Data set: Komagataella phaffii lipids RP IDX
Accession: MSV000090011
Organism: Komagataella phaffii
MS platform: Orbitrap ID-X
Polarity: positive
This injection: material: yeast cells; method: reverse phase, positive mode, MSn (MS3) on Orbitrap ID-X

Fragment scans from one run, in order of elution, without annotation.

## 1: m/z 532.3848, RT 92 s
(73.0010,20)
(87.1010,25)
(89.0891,50)
(205.7870,23)
(210.2141,20)
(233.1850,18)
(238.8430,38)
(255.2550,20)
(258.9671,29)
(276.9800,24)
(315.3420,17)
(371.2660,21)
(403.0500,29)
(404.1930,19)
(423.1630,16)
(474.5250,18)
(486.0370,51)
(515.3620,100)

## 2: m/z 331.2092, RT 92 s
(73.9121,6)
(89.0740,18)
(93.0550,11)
(95.0780,18)
(97.0270,11)
(104.1390,9)
(121.0781,76)
(123.0281,6)
(133.1030,51)
(155.1681,7)
(156.1470,6)
(165.0560,62)
(175.1730,16)
(193.1920,13)
(209.1411,32)
(228.2160,56)
(314.2231,9)
(315.2210,100)

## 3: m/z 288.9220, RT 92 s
(90.9871,81)
(120.0791,8)
(122.8770,5)
(163.2051,10)
(171.2130,18)
(185.1820,5)
(208.1540,15)
(220.8950,56)
(226.1440,100)
(226.9190,13)
(228.9550,6)
(229.2670,9)
(231.0140,7)
(244.0340,24)
(246.9060,5)
(254.1780,5)
(261.1150,6)
(271.1221,14)

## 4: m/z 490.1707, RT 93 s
(89.0531,2)
(259.1960,1)
(376.0690,1)
(385.1781,7)
(429.0870,15)
(472.8521,2)
(473.1601,100)
(473.6970,1)
(474.0360,2)

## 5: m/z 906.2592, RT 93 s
(280.9961,21)
(324.8761,16)
(340.9801,100)
(355.1350,45)
(428.6700,7)
(429.0510,76)
(567.5340,11)
(712.3571,7)
(713.5260,7)
(740.7631,8)
(769.8221,11)
(775.6111,10)
(857.2630,11)
(860.0151,14)
(872.1120,9)
(882.8080,7)
(888.2260,11)
(888.5780,21)

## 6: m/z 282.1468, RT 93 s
(89.0370,100)
(99.0460,12)
(115.0420,13)
(123.0030,12)
(129.1400,10)
(133.0270,67)
(159.0550,16)
(177.1290,12)
(201.0670,9)
(209.1670,18)
(223.0670,77)
(224.9920,18)
(229.1510,14)
(246.9170,20)
(247.2620,16)
(248.0701,23)
(265.0901,53)
(269.1640,16)

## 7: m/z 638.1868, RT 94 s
(149.0560,2)
(176.9820,2)
(193.0180,11)
(295.1060,2)
(385.2111,1)
(429.0380,2)
(570.6010,1)
(577.1541,7)
(620.8420,13)
(621.1840,100)
(621.6401,13)
(622.3980,2)

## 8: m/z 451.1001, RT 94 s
(124.9390,22)
(135.0940,40)
(164.9680,90)
(185.1740,52)
(199.1290,22)
(208.1370,45)
(222.0010,35)
(293.0820,32)
(297.1801,27)
(313.9760,37)
(325.6530,23)
(330.7520,43)
(331.2820,28)
(342.3350,29)
(362.9590,43)
(405.2161,30)
(416.4070,100)
(433.9940,69)

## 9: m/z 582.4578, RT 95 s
(212.1820,3)
(256.2600,8)
(300.2780,32)
(344.3411,65)
(345.4020,3)
(388.3951,94)
(389.1420,6)
(432.3960,100)
(433.4160,3)
(446.9160,6)
(476.4620,57)
(513.9760,4)
(514.9030,5)
(520.4990,22)
(536.2130,3)
(564.5130,30)
(565.3911,6)
(565.8821,3)

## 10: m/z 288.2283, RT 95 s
(70.9910,3)
(90.9171,24)
(95.0180,3)
(121.0890,4)
(163.0600,3)
(171.1320,6)
(181.2241,4)
(188.9490,2)
(208.2200,9)
(215.8320,3)
(220.8440,17)
(226.1180,100)
(229.1791,3)
(243.7661,2)
(244.1800,6)
(247.3040,2)
(252.9970,3)
(272.1190,5)

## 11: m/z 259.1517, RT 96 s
(80.0440,19)
(88.0510,33)
(113.0241,28)
(141.9630,16)
(143.1651,59)
(153.0400,16)
(154.9740,100)
(165.1450,20)
(171.9370,22)
(179.0710,29)
(183.1040,17)
(196.8710,25)
(201.0861,17)
(206.9081,24)
(218.2090,17)
(230.2890,75)
(242.1210,58)
(243.0690,16)

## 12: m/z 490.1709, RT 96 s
(329.2300,2)
(361.0350,1)
(385.1241,2)
(429.2220,11)
(430.0061,2)
(473.1100,100)
(473.9431,6)
(474.3970,3)

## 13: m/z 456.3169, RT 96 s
(131.0891,78)
(133.0611,26)
(158.0931,17)
(175.1430,40)
(189.0930,31)
(211.1280,8)
(221.2191,12)
(227.1500,13)
(228.2180,36)
(229.2180,16)
(247.0791,29)
(251.0040,10)
(319.8150,10)
(364.4100,14)
(392.1380,11)
(410.9621,14)
(421.0741,20)
(439.2921,100)

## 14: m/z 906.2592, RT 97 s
(341.0690,86)
(342.0540,29)
(354.9970,31)
(356.1820,29)
(429.0461,100)
(430.0110,51)
(430.3370,58)
(430.8320,12)
(504.2041,16)
(564.4090,14)
(649.5300,12)
(712.4200,19)
(770.9580,21)
(839.0131,18)
(860.7450,13)
(861.1560,12)
(884.2620,13)
(889.5580,23)

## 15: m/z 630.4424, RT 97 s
(101.0070,42)
(117.0951,94)
(131.0310,100)
(171.0230,19)
(175.1910,81)
(184.1280,19)
(247.0811,22)
(299.0370,19)
(338.9230,24)
(355.0440,21)
(357.0991,27)
(358.6800,32)
(363.1511,34)
(421.3511,26)
(427.3060,20)
(431.3160,27)
(562.7080,19)
(613.5200,33)

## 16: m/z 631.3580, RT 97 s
(306.1460,82)
(429.4120,56)
(607.4080,70)
(629.1950,100)

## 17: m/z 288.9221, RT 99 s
(69.0750,4)
(90.9210,12)
(113.0141,100)
(131.0440,9)
(171.0540,6)
(173.0171,1)
(175.0511,3)
(180.0680,1)
(183.0620,1)
(201.0270,2)
(208.0720,1)
(215.0710,1)
(220.8320,12)
(226.2030,17)
(229.2480,8)
(234.9711,1)
(244.0620,2)
(271.0580,1)

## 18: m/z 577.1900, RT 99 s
(149.0220,100)
(150.0840,7)
(174.9740,3)
(193.0611,72)
(194.0661,5)
(219.0970,3)
(237.0501,2)
(324.9790,2)
(341.0130,1)
(341.3200,1)
(342.9911,2)
(385.1000,15)
(385.4620,1)
(386.1820,2)
(411.0481,2)
(533.1060,4)

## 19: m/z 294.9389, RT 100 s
(90.9450,100)
(96.8710,8)
(109.1160,14)
(119.0810,11)
(123.0090,9)
(146.9210,7)
(157.0941,11)
(158.8991,86)
(164.9820,30)
(171.0861,17)
(172.0370,15)
(173.0770,13)
(226.9320,25)
(233.1100,10)
(238.9441,11)
(249.1040,7)
(266.8640,19)
(278.1390,14)

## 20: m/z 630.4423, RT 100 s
(101.1290,44)
(111.0040,16)
(115.0870,17)
(117.0500,69)
(131.0391,100)
(188.8910,60)
(202.2321,18)
(247.2700,32)
(288.8210,49)
(291.0981,18)
(354.7470,19)
(356.0790,18)
(432.2070,17)
(445.0240,16)
(547.3500,16)
(608.6560,61)
(613.2820,94)
(613.5970,23)

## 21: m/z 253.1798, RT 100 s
(87.0230,51)
(97.0471,21)
(107.0061,29)
(108.9241,42)
(121.0960,22)
(123.9250,37)
(136.9700,24)
(139.1450,26)
(191.1640,32)
(192.0040,23)
(193.0711,26)
(208.1500,100)
(210.2381,37)
(218.2170,37)
(219.2690,27)
(226.2390,37)
(236.1790,61)
(237.1070,49)

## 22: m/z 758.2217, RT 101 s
(148.9360,11)
(184.0750,24)
(221.1880,12)
(225.0530,20)
(281.1340,36)
(285.0571,15)
(299.0260,100)
(324.9290,9)
(327.2740,11)
(340.9880,21)
(355.1631,34)
(355.7601,13)
(358.6670,20)
(359.0510,18)
(414.8890,15)
(429.0710,37)
(503.0291,45)
(561.8400,10)

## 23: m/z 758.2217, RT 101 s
(248.9170,5)
(265.0060,17)
(281.0280,100)
(299.1240,11)
(340.7880,13)
(341.1180,12)
(414.8830,16)
(415.2380,8)
(429.2500,21)
(432.2630,5)
(476.3521,7)
(503.1520,75)
(554.1330,6)
(615.1300,6)
(683.0900,7)
(690.0551,8)
(711.8000,10)
(732.6280,10)

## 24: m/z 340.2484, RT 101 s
(73.0400,60)
(97.0610,10)
(116.9590,12)
(125.1310,15)
(131.1550,24)
(187.1470,15)
(211.1950,17)
(219.9700,9)
(238.1391,16)
(261.1400,49)
(261.7580,10)
(276.7440,12)
(287.2751,26)
(304.2061,16)
(305.2110,31)
(322.2570,39)
(323.2240,22)
(340.2500,100)

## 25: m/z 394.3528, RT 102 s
(88.9980,13)
(109.1320,15)
(125.0410,14)
(149.1140,17)
(173.0760,23)
(195.1181,31)
(198.1731,12)
(227.1300,32)
(243.1480,12)
(245.3021,15)
(259.2360,17)
(288.2560,13)
(325.1301,23)
(342.1330,39)
(343.1950,100)
(361.1381,18)
(377.3071,97)
(378.3480,80)

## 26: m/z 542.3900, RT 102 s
(101.0810,100)
(101.8970,4)
(117.0160,7)
(135.1151,2)
(158.9960,4)
(177.1661,2)
(186.2160,2)
(217.2090,4)
(249.9950,2)
(262.8170,2)
(275.0960,3)
(327.2070,2)
(361.8430,2)
(376.3461,3)
(507.6030,2)
(525.4120,23)
(526.3110,4)
(542.3970,32)

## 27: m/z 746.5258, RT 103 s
(212.0100,9)
(247.1481,8)
(363.1481,8)
(388.4411,9)
(422.2490,8)
(431.2590,11)
(443.3650,10)
(542.8550,13)
(547.5170,14)
(596.4180,37)
(608.0850,12)
(610.6750,31)
(632.9180,8)
(640.3760,12)
(678.9120,17)
(700.6320,30)
(729.6041,100)
(730.5350,10)

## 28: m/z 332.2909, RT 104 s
(81.0590,8)
(127.0310,10)
(141.9470,8)
(148.9790,100)
(155.1960,11)
(175.1780,26)
(181.1080,13)
(192.9340,6)
(211.2060,6)
(223.1480,8)
(227.2680,10)
(228.1590,94)
(236.7480,10)
(254.0950,29)
(270.2421,31)
(272.2740,16)
(296.9620,7)
(315.3120,7)

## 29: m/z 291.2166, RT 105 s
(59.0330,100)
(80.9320,26)
(95.0510,6)
(100.0530,10)
(117.1340,20)
(141.0090,5)
(157.0880,77)
(165.0640,10)
(175.0000,16)
(193.1711,11)
(213.2110,13)
(215.1100,17)
(244.7700,11)
(245.1130,9)
(250.2950,65)
(255.2670,7)
(273.2120,27)
(274.2190,10)

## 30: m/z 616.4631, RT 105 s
(101.0550,22)
(115.0660,19)
(117.0870,100)
(174.9301,51)
(233.1620,41)
(237.7940,7)
(249.9290,11)
(285.0901,9)
(310.3050,6)
(312.0860,7)
(361.4311,12)
(395.9400,8)
(455.3730,8)
(480.0730,8)
(483.4720,11)
(599.4091,45)
(599.7190,12)
(616.4630,57)

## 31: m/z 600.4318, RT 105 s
(101.1040,100)
(133.0990,6)
(147.1430,3)
(185.9530,3)
(217.2510,4)
(242.8130,5)
(248.9960,3)
(275.1570,3)
(283.0891,4)
(283.7021,6)
(333.3280,4)
(415.2991,11)
(429.9780,3)
(455.1611,4)
(479.2490,7)
(505.1480,6)
(523.0550,4)
(583.2300,8)

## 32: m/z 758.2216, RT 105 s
(149.0610,52)
(183.9250,21)
(221.1141,22)
(225.1800,24)
(281.0990,100)
(288.8100,14)
(298.9091,85)
(341.0930,29)
(345.0270,23)
(354.9691,42)
(358.9020,24)
(414.9950,23)
(418.7890,28)
(423.0171,12)
(429.0520,63)
(502.9330,16)
(503.2660,29)
(503.9110,12)

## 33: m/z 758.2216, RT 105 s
(248.9921,10)
(265.1390,8)
(281.0790,100)
(295.0390,5)
(298.9700,13)
(324.8481,8)
(325.2020,5)
(341.0600,22)
(355.1730,27)
(415.1190,17)
(429.1600,40)
(503.1071,77)
(606.6000,5)
(621.7930,7)
(622.6970,5)
(711.9700,4)
(712.2811,5)
(740.7101,9)

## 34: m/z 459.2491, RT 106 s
(69.0170,1)
(111.0240,1)
(119.0441,100)
(120.0191,2)
(129.0730,2)
(133.0730,2)
(135.0651,22)
(146.9191,3)
(281.1170,13)
(281.6990,2)
(397.2830,3)
(415.2430,46)
(416.1250,3)
(416.8990,1)
(443.2740,1)

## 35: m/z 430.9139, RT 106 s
(158.9410,56)
(165.1020,7)
(184.7750,4)
(207.2381,9)
(226.9201,100)
(239.1671,5)
(264.0750,4)
(283.8800,6)
(294.7320,6)
(303.2260,6)
(316.9470,6)
(325.0640,4)
(344.8711,9)
(371.8931,6)
(384.9220,5)
(393.1450,3)
(403.3130,4)
(414.9840,6)

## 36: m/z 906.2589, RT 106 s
(221.0261,23)
(223.0770,12)
(225.1301,24)
(226.7390,9)
(236.9230,11)
(238.9001,12)
(271.0130,8)
(281.1400,16)
(284.9090,17)
(344.9240,12)
(355.0630,42)
(355.4080,5)
(414.8270,20)
(428.9590,100)
(524.5810,9)
(565.6070,7)
(652.8480,11)
(710.8680,7)

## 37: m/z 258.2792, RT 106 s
(85.0560,4)
(90.1281,100)
(91.1021,4)
(212.2700,2)
(215.2190,4)
(240.1380,2)
(241.0910,1)

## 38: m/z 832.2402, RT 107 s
(148.9510,9)
(221.0170,17)
(238.2890,8)
(258.1081,11)
(281.1530,11)
(285.0930,9)
(288.7591,11)
(299.0730,28)
(355.0410,100)
(358.7910,12)
(369.3560,12)
(372.8380,12)
(429.1210,14)
(454.0090,12)
(492.2480,11)
(577.1240,13)
(779.6770,9)
(786.4670,8)

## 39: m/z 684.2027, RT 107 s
(176.9980,9)
(199.2540,7)
(221.1101,26)
(225.0140,12)
(284.8040,9)
(298.9090,9)
(340.8740,22)
(342.1960,6)
(349.2270,5)
(355.0240,52)
(359.1440,20)
(429.1880,100)
(446.4321,7)
(453.3021,25)
(490.6750,10)
(616.8780,6)
(639.5900,6)
(665.2710,6)

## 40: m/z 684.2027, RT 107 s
(266.9310,6)
(294.8910,4)
(340.9970,39)
(355.0060,14)
(355.3990,5)
(358.3040,9)
(402.2600,12)
(429.0341,100)
(446.2370,19)
(490.4351,13)
(534.2811,5)
(534.7120,4)
(578.5381,5)
(616.7320,3)
(623.1350,4)
(654.3970,3)
(666.3860,4)
(667.5750,9)

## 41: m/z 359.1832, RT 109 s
(90.9510,12)
(146.9880,24)
(171.1600,100)
(211.1470,14)
(244.8230,13)
(270.8520,16)
(275.0700,15)
(276.8881,22)
(282.9980,12)
(299.0240,13)
(302.8690,17)
(317.6740,17)
(341.2550,37)

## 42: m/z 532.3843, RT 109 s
(89.0930,26)
(133.0890,24)
(165.0540,21)
(177.1870,10)
(209.1600,8)
(230.2800,16)
(233.2150,9)
(262.9760,8)
(277.0601,12)
(282.9841,11)
(329.0591,8)
(350.6900,13)
(364.1090,13)
(391.2920,8)
(396.8040,9)
(403.2570,15)
(515.3021,100)
(515.9030,18)

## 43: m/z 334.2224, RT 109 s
(71.0270,2)
(80.9890,2)
(90.9210,4)
(94.9900,2)
(137.1270,2)
(141.0670,100)
(151.0391,3)
(158.9840,11)
(197.1050,19)
(201.1350,5)
(225.1190,3)
(229.2440,3)
(257.1130,48)
(275.9940,3)
(285.1210,7)
(291.1180,3)
(314.9800,3)
(317.3410,2)

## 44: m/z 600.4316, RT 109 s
(101.0400,100)
(104.9500,11)
(159.1311,12)
(177.0670,14)
(205.0810,8)
(260.7940,8)
(278.9750,10)
(337.2700,13)
(356.7920,8)
(396.0951,8)
(396.6620,8)
(415.2770,43)
(419.2271,7)
(477.1820,14)
(479.3020,11)
(487.1660,9)
(506.3220,15)
(565.2930,26)

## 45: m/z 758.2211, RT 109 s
(248.9440,9)
(264.9561,11)
(281.0150,100)
(325.0200,13)
(327.0420,10)
(341.0240,45)
(354.9500,13)
(414.9861,33)
(429.1190,46)
(503.0640,91)
(622.1191,9)
(672.9460,8)
(678.4971,9)
(689.7000,11)
(690.6820,23)
(711.6370,11)
(740.3580,17)
(741.4310,15)

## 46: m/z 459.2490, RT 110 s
(88.9840,3)
(119.1230,100)
(129.0490,5)
(133.0800,6)
(135.1020,24)
(147.0101,10)
(161.0230,3)
(175.0331,2)
(182.9210,3)
(248.9100,2)
(259.1800,7)
(263.0100,2)
(275.0630,5)
(281.0640,6)
(293.2071,4)
(414.3310,3)
(415.2510,34)
(436.7870,3)

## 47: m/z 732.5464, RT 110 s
(291.0330,6)
(347.3370,5)
(367.2380,7)
(454.3140,4)
(460.3220,3)
(495.3200,5)
(507.4200,6)
(541.5020,3)
(611.3850,23)
(657.9200,4)
(664.4200,4)
(664.7250,6)
(675.6411,3)
(697.5160,5)
(709.3580,4)
(714.7830,4)
(715.1420,9)
(715.5441,100)

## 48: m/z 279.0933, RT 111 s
(57.0101,7)
(58.9330,5)
(90.8760,4)
(139.1720,6)
(149.0211,19)
(162.8750,4)
(164.9421,12)
(167.0230,21)
(171.0640,41)
(172.1590,37)
(173.1361,57)
(195.0660,20)
(200.9340,7)
(219.0410,12)
(223.0540,91)
(233.0661,21)
(237.1000,5)
(251.0830,100)

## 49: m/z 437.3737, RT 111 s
(89.0871,35)
(117.0120,9)
(132.9990,47)
(176.1310,9)
(182.9980,10)
(212.2630,8)
(239.1160,99)
(293.2120,13)
(338.0380,11)
(345.2980,10)
(375.4160,8)
(385.3010,25)
(386.3351,45)
(392.1200,8)
(397.0980,11)
(403.3740,55)
(420.4211,8)
(421.2940,100)

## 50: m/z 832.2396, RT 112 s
(204.9140,8)
(221.0660,12)
(225.0400,14)
(269.2140,11)
(281.0720,10)
(295.1230,13)
(297.7790,14)
(299.0180,15)
(355.0380,100)
(355.3701,17)
(369.9531,17)
(429.1021,19)
(491.9880,15)
(503.1570,9)
(618.1430,18)
(736.6630,14)
(779.0010,10)
(824.1620,12)

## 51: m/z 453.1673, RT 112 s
(154.9810,33)
(163.1120,36)
(191.1680,24)
(210.0060,43)
(226.1701,28)
(239.1160,55)
(248.8350,32)
(259.0060,25)
(270.7240,69)
(316.8391,73)
(372.3990,57)
(373.2210,100)
(390.2901,80)
(417.0630,25)
(418.1920,32)
(435.1140,58)
(435.4840,94)
(436.5230,30)

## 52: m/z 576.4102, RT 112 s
(91.0970,35)
(133.0071,53)
(165.0950,23)
(209.0580,21)
(233.1180,32)
(239.1420,16)
(304.8921,20)
(321.2830,37)
(323.3521,20)
(377.8170,20)
(395.0290,36)
(440.7900,22)
(447.2201,53)
(460.2680,22)
(471.3750,21)
(530.6121,47)
(558.8900,25)
(559.4180,100)

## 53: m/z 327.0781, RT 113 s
(133.0480,9)
(151.9350,16)
(153.0620,16)
(171.0910,7)
(177.0490,7)
(186.1950,13)
(215.0350,97)
(228.1860,24)
(229.0710,32)
(233.0430,100)
(233.9840,7)
(250.9780,34)
(266.9460,7)
(283.2020,8)
(285.9050,21)
(291.1261,10)
(309.1740,25)
(310.1051,10)

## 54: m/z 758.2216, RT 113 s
(148.9890,32)
(184.1111,43)
(221.1120,27)
(265.0961,16)
(280.9800,70)
(298.7560,21)
(299.2260,100)
(340.9550,57)
(344.9691,21)
(355.1980,29)
(358.9001,49)
(414.9730,54)
(415.2760,20)
(429.0630,60)
(503.0700,66)
(503.4140,23)
(526.4410,16)
(563.0041,25)

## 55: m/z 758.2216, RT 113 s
(248.9310,17)
(264.8130,7)
(281.0041,100)
(327.0020,8)
(341.0210,51)
(355.0981,10)
(414.8841,32)
(429.0930,67)
(502.6620,7)
(503.1130,81)
(595.9510,6)
(621.5630,8)
(621.9610,13)
(678.5430,6)
(689.0881,7)
(689.8240,13)
(700.0840,9)
(741.6600,9)

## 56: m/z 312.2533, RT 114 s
(89.1240,21)
(112.8421,2)
(134.9220,4)
(164.0211,7)
(164.9130,3)
(177.2271,4)
(183.0770,100)
(189.2330,3)
(199.1790,3)
(210.9450,5)
(223.1390,6)
(223.9900,3)
(249.9880,7)
(258.1460,3)
(266.1740,3)
(277.2410,3)

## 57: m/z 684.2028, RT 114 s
(86.9691,7)
(105.0511,10)
(184.1780,7)
(221.0570,39)
(225.0700,14)
(226.9780,8)
(238.9831,14)
(288.9840,11)
(299.1300,7)
(340.9100,6)
(341.2260,9)
(345.0691,8)
(355.1200,31)
(359.0640,45)
(360.7400,6)
(402.4410,8)
(411.6991,10)
(429.1471,100)

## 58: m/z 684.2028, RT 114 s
(207.1190,7)
(266.9290,5)
(314.2591,5)
(341.0161,39)
(355.0690,19)
(358.2570,14)
(402.3500,28)
(429.0860,100)
(430.1701,6)
(446.4691,26)
(490.3730,13)
(491.3650,4)
(534.3650,16)
(569.5240,5)
(578.6780,7)
(615.7181,13)
(661.8070,4)
(667.3381,6)

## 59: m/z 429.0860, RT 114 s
(73.0070,100)
(148.0300,6)
(148.9921,23)
(281.1591,4)
(324.8040,21)
(325.1460,9)
(341.1100,26)
(359.1161,18)

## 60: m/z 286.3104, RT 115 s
(85.1060,3)
(88.0471,5)
(90.0971,100)
(91.0891,3)
(226.1980,2)
(240.2460,7)
(242.2910,48)
(243.2690,4)
(269.1820,1)

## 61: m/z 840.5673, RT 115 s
(485.3470,8)
(526.6660,5)
(559.4310,6)
(586.6930,6)
(609.1790,8)
(671.3990,21)
(711.4230,5)
(720.3890,8)
(721.3680,8)
(736.4060,5)
(772.8420,21)
(794.7521,29)
(805.5590,11)
(806.6451,18)
(816.7050,7)
(817.6140,12)
(823.5911,100)
(824.9350,7)

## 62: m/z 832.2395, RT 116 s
(166.8830,6)
(184.0670,8)
(221.0570,13)
(225.0030,6)
(252.9260,10)
(280.8791,29)
(284.9520,8)
(298.9420,29)
(342.3300,11)
(355.0130,100)
(356.7980,11)
(359.0861,8)
(415.2790,10)
(424.7471,13)
(429.4100,6)
(478.1770,7)
(592.1710,13)
(593.4570,10)

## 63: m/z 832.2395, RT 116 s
(250.8800,4)
(267.0131,10)
(281.0400,31)
(327.0570,4)
(340.9150,6)
(355.0480,100)
(356.0251,5)
(415.0570,4)
(428.8410,5)
(480.8951,4)
(488.8921,5)
(502.9931,14)
(696.7170,9)
(717.6750,4)
(735.4400,3)
(763.1830,4)
(813.7910,3)
(815.5420,9)

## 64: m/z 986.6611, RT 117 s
(130.9570,9)
(133.0580,24)
(177.2040,18)
(218.9250,8)
(289.0090,13)
(317.1140,6)
(335.0851,19)
(397.2760,10)
(417.3220,7)
(561.0170,7)
(573.4210,12)
(672.3880,16)
(705.5030,8)
(714.7400,8)
(819.5071,15)
(850.7080,9)
(969.6840,23)
(986.6650,100)

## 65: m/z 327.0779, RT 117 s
(133.0331,8)
(152.0470,9)
(153.0650,27)
(168.0340,6)
(171.0740,7)
(175.1290,7)
(177.0820,5)
(187.0710,7)
(215.0401,100)
(227.1650,6)
(228.1641,18)
(228.9720,33)
(230.1160,6)
(233.0450,86)
(242.8910,5)
(251.0310,50)
(291.0090,9)
(309.1980,33)

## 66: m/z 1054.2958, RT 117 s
(220.9600,9)
(225.0290,11)
(226.8440,8)
(239.0130,7)
(240.2960,9)
(281.0670,13)
(285.1550,5)
(294.9470,7)
(299.0581,39)
(311.1860,10)
(341.1190,18)
(345.2620,6)
(355.0680,100)
(359.1120,12)
(429.5050,10)
(432.9990,8)
(503.0640,6)
(905.0981,6)

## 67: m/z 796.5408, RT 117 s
(88.9600,87)
(133.1760,93)
(175.0190,17)
(177.1630,14)
(221.1130,31)
(227.1280,16)
(233.2100,100)
(258.9650,16)
(263.1561,25)
(315.8931,20)
(321.2260,21)
(428.7581,21)
(585.4200,16)
(602.9040,15)
(611.7870,14)
(615.0580,14)
(682.6780,20)
(779.5440,30)

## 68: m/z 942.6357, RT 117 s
(115.0690,9)
(131.1301,21)
(135.0060,7)
(165.1310,9)
(177.1140,11)
(193.0010,8)
(247.2080,48)
(291.2610,57)
(335.3021,12)
(395.1471,13)
(417.8740,10)
(485.4361,10)
(537.4620,8)
(660.5640,16)
(738.7860,9)
(782.5550,9)
(925.7670,22)
(942.6251,100)

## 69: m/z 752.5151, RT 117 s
(89.0460,31)
(131.0180,16)
(133.1040,21)
(211.0321,9)
(221.0780,14)
(259.0080,10)
(265.0301,8)
(275.2400,12)
(277.0920,23)
(394.3190,9)
(462.0220,10)
(479.5710,9)
(548.6710,9)
(617.0530,8)
(706.2020,10)
(706.6170,11)
(735.4390,52)
(752.5060,100)

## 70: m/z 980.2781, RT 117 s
(221.2550,25)
(280.9540,26)
(282.9120,17)
(295.1350,34)
(298.3120,23)
(298.9250,36)
(340.9560,28)
(355.1430,100)
(358.7770,32)
(359.1450,31)
(381.1081,15)
(415.1521,25)
(429.0800,57)
(430.0330,24)
(503.0060,25)
(529.1720,20)
(708.2000,15)
(812.1910,30)

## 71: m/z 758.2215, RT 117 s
(249.1191,5)
(265.0210,14)
(267.0471,7)
(281.0680,100)
(299.0621,11)
(341.0280,39)
(355.0630,15)
(414.9030,6)
(429.0820,26)
(503.0840,63)
(621.7460,9)
(689.7571,12)
(690.2910,6)
(690.6761,12)
(712.7661,8)
(723.5590,5)
(740.4521,4)
(741.7630,5)

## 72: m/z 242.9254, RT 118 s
(102.0630,9)
(107.0530,14)
(113.9910,18)
(114.8610,7)
(120.9330,11)
(142.0020,7)
(159.8230,12)
(164.8900,6)
(178.0600,7)
(179.0590,9)
(182.9051,10)
(201.0111,14)
(201.8800,9)
(207.1360,13)
(225.8210,36)
(226.2080,100)

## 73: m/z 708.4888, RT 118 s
(89.0770,100)
(133.0940,71)
(177.1700,34)
(193.1600,26)
(221.1170,58)
(255.2191,23)
(277.2180,58)
(303.0930,26)
(365.0570,25)
(365.4181,32)
(366.2360,37)
(366.8931,26)
(408.0070,29)
(458.7080,37)
(579.1300,20)
(646.9360,34)
(647.4050,24)
(691.5210,53)

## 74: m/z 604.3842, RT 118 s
(87.0381,28)
(121.0950,5)
(163.1810,10)
(175.1220,7)
(177.0090,26)
(207.1530,40)
(234.1380,14)
(263.1170,100)
(271.1370,9)
(291.8710,5)
(313.9830,7)
(340.2560,8)
(398.8580,8)
(445.5320,12)
(474.8080,7)
(475.1880,14)
(499.1530,8)
(531.6600,10)
